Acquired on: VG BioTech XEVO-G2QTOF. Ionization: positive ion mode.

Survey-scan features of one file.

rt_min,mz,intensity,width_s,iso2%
3.58,359.168,7.3e2,1,-
3.58,549.162,6.4e2,1,-
3.58,369.121,4.9e2,1,-
3.59,421.146,5.8e2,3,-
3.59,606.262,5.1e2,1,-
3.59,666.210,6.1e2,1,-
3.59,153.055,5.8e2,3,-
3.59,155.106,1.1e3,4,-
3.60,636.235,5.1e2,1,-
3.60,549.165,4.6e2,1,-
3.60,205.085,1.3e3,1,-
3.60,235.095,5.4e2,2,-
3.60,109.101,4.7e2,3,-
3.60,295.100,5.7e2,2,-
3.61,419.171,5.1e2,1,-
3.61,781.232,4.8e2,1,-
3.61,606.275,1.1e3,2,-
3.62,351.107,4.8e2,2,-
3.62,191.144,4.8e2,4,-
3.62,209.153,4.7e2,4,-
3.62,725.249,4.5e2,1,-
3.62,225.150,6.6e2,1,-
3.63,624.277,5.8e2,1,-
3.63,158.961,1.3e3,15,-
3.63,402.170,5.8e2,1,-
3.64,932.234,6.2e2,1,-
3.64,224.167,5.3e2,3,-
3.64,648.206,7.8e2,1,-
3.64,224.163,6.3e2,1,-
3.64,129.126,4.9e2,0,-
3.64,195.101,1.2e3,3,-
3.64,606.272,6.1e2,2,-
3.67,932.220,7.4e2,2,-
3.67,637.257,1.0e3,2,-
3.67,110.019,5.8e2,3,-
3.68,932.243,1.2e3,5,-
3.68,449.104,4.9e2,3,-
3.68,402.188,6.2e2,2,-
3.68,307.131,5.9e2,1,-
3.68,933.241,5.1e2,4,-
3.68,624.307,4.5e2,1,-
3.68,293.100,5.7e2,2,-
3.69,197.080,4.8e2,3,-
3.69,110.020,6.1e2,4,-
3.69,183.138,6.0e2,4,-
3.69,668.240,4.9e2,1,-
3.69,225.148,7.4e2,6,-
3.69,625.287,5.4e2,4,-
3.69,694.217,6.6e2,3,-
3.69,293.097,5.6e2,1,-
3.69,652.240,4.6e2,3,-
3.70,293.104,7.3e2,1,-
3.70,667.239,4.8e2,1,-
3.70,455.130,1.0e3,1,-
3.70,434.202,9.7e2,3,-
3.70,519.201,5.0e2,1,-
3.70,625.296,4.6e2,1,-
3.70,369.119,1.0e3,2,-
3.70,625.162,9.8e2,0,-
3.70,220.150,4.7e2,1,-
3.71,694.231,5.3e2,1,-
3.71,652.242,4.8e2,2,-
3.71,387.201,9.8e2,2,-
3.71,209.154,7.3e2,4,-
3.71,515.232,6.7e2,2,-
3.72,172.097,7.3e2,3,-
3.72,492.189,5.3e2,1,-
3.72,795.257,1.2e3,1,-
3.72,630.202,5.2e2,0,-
3.72,202.122,6.6e2,2,-
3.72,606.278,4.5e2,2,-
3.72,519.186,4.3e2,2,-
3.72,207.065,8.2e2,4,-
3.72,519.205,4.8e2,1,-
3.73,220.153,6.8e2,2,-
3.73,537.213,5.6e2,2,-
3.73,577.180,6.1e2,2,-
3.73,189.128,1.3e3,3,-
3.73,852.283,7.7e2,3,-
3.73,207.068,7.6e2,1,-
3.73,149.096,4.6e2,1,-
3.73,387.201,1.3e3,1,-
3.73,425.156,1.3e3,3,-
3.73,169.121,5.5e2,2,-
3.73,875.235,4.6e2,3,-
3.73,648.217,5.7e2,1,-
3.73,391.074,5.5e2,1,-
3.73,459.215,4.4e2,1,-
3.73,561.199,5.1e2,2,-
3.73,667.222,4.3e2,1,-
3.74,195.138,6.2e2,3,-
3.74,373.064,4.3e2,1,-
3.74,933.269,5.4e2,1,-
3.74,147.116,5.0e2,3,-
3.74,916.259,7.0e2,1,-
3.74,796.274,8.6e2,2,-
3.74,223.134,6.5e2,2,-
3.74,777.263,5.1e2,1,-
3.74,636.258,8.3e2,1,-
3.74,391.081,4.3e2,1,-
3.75,705.235,9.2e2,2,-
3.75,933.254,6.4e2,5,-
3.75,648.207,4.7e2,2,-
3.75,209.117,5.0e2,5,-
3.75,796.266,6.0e2,1,-
3.75,853.288,4.6e2,3,-
3.75,630.203,1.3e3,2,-
3.75,417.148,4.9e2,1,-
3.75,619.237,4.2e2,1,-
3.76,916.243,7.0e2,2,-
3.76,668.247,6.7e2,1,-
3.76,638.250,5.7e2,1,-
3.76,449.103,4.8e2,2,-
3.76,474.252,4.9e2,1,-
3.76,387.195,7.3e2,1,-
3.76,434.147,5.2e2,1,-
3.77,517.135,5.8e2,2,-
3.77,191.143,4.4e2,2,-
3.77,777.244,5.7e2,2,-
3.77,155.106,4.4e2,3,-
3.77,618.237,1.1e3,3,-
3.77,875.211,4.7e2,1,-
3.77,694.217,6.0e2,2,-
3.77,549.243,4.8e2,1,-
3.77,365.134,4.7e2,1,-
3.77,638.250,6.6e2,1,-
3.77,163.060,5.4e2,2,-
3.78,612.172,5.6e2,1,-
3.78,495.180,5.4e2,1,-
3.78,434.153,6.9e2,2,-
3.78,449.112,6.9e2,2,-
3.78,145.049,5.6e2,1,-
3.78,145.050,6.9e2,3,-
3.78,933.268,6.6e2,1,-
3.78,668.232,5.7e2,2,-
3.78,417.155,5.0e2,1,-
3.78,448.104,9.3e2,3,-
3.78,463.154,6.7e2,1,-
3.78,619.250,4.4e2,1,-
3.79,197.081,1.3e3,3,-
3.79,259.081,5.7e2,2,-
3.79,127.038,5.0e2,2,-
3.79,668.243,6.3e2,1,-
3.79,517.134,5.6e2,2,-
3.79,705.237,4.3e2,1,-
3.79,637.253,7.7e2,3,-
3.80,355.102,5.1e2,1,-
3.80,794.246,1.1e3,2,-
3.80,795.265,6.5e2,1,-
3.80,624.274,4.5e2,1,-
3.80,295.086,4.2e2,1,-
3.80,135.117,4.8e2,3,-
3.81,794.256,1.1e3,1,-
3.81,636.237,6.7e2,1,-
3.81,440.244,4.9e2,1,-
3.81,665.219,7.5e2,1,-
3.81,517.139,5.5e2,2,-
3.81,207.064,7.6e2,2,-
3.81,590.186,5.3e2,2,-
3.82,137.096,8.1e2,3,-
3.82,208.143,5.0e2,1,-
3.82,481.183,1.2e3,2,-
3.82,665.211,7.6e2,2,-
3.82,1042.388,1.3e3,1,-
3.82,189.128,7.9e2,3,-
3.83,666.207,8.1e2,2,-
3.83,1043.411,7.0e2,2,-
3.83,372.210,6.0e2,2,-
3.83,678.234,5.8e2,1,-
3.83,794.266,9.3e2,1,-
3.83,534.263,8.8e2,2,-
3.83,1006.378,9.7e2,2,16
3.83,652.239,5.9e2,3,-
3.83,678.224,4.9e2,2,-
3.84,210.158,7.2e2,2,-
3.84,667.225,7.1e2,1,-
3.84,387.198,5.3e2,1,-
3.84,481.178,4.9e2,1,-
3.84,425.157,6.3e2,4,-
3.84,446.176,5.6e2,3,-
3.84,980.368,4.6e2,1,-
3.85,664.222,6.9e2,1,-
3.85,1093.361,4.3e2,1,-
3.85,648.147,9.7e2,2,-
3.85,1181.465,9.6e2,1,-
3.85,694.216,8.7e2,3,-
3.85,1296.412,7.7e2,1,-
3.85,446.183,6.9e2,2,-
3.85,980.398,6.5e2,1,-
3.85,1002.303,5.4e2,4,-
3.85,1037.429,4.3e2,1,-
3.85,1093.382,8.5e2,1,-
3.85,793.259,7.4e2,2,-
3.85,1043.395,6.9e2,3,-
3.85,1182.467,5.2e2,2,-
3.86,1043.376,6.2e2,2,-
3.86,1094.377,7.8e2,1,-
3.86,834.262,5.7e2,1,-
3.86,794.253,4.7e2,0,-
3.86,1113.452,4.4e2,2,-
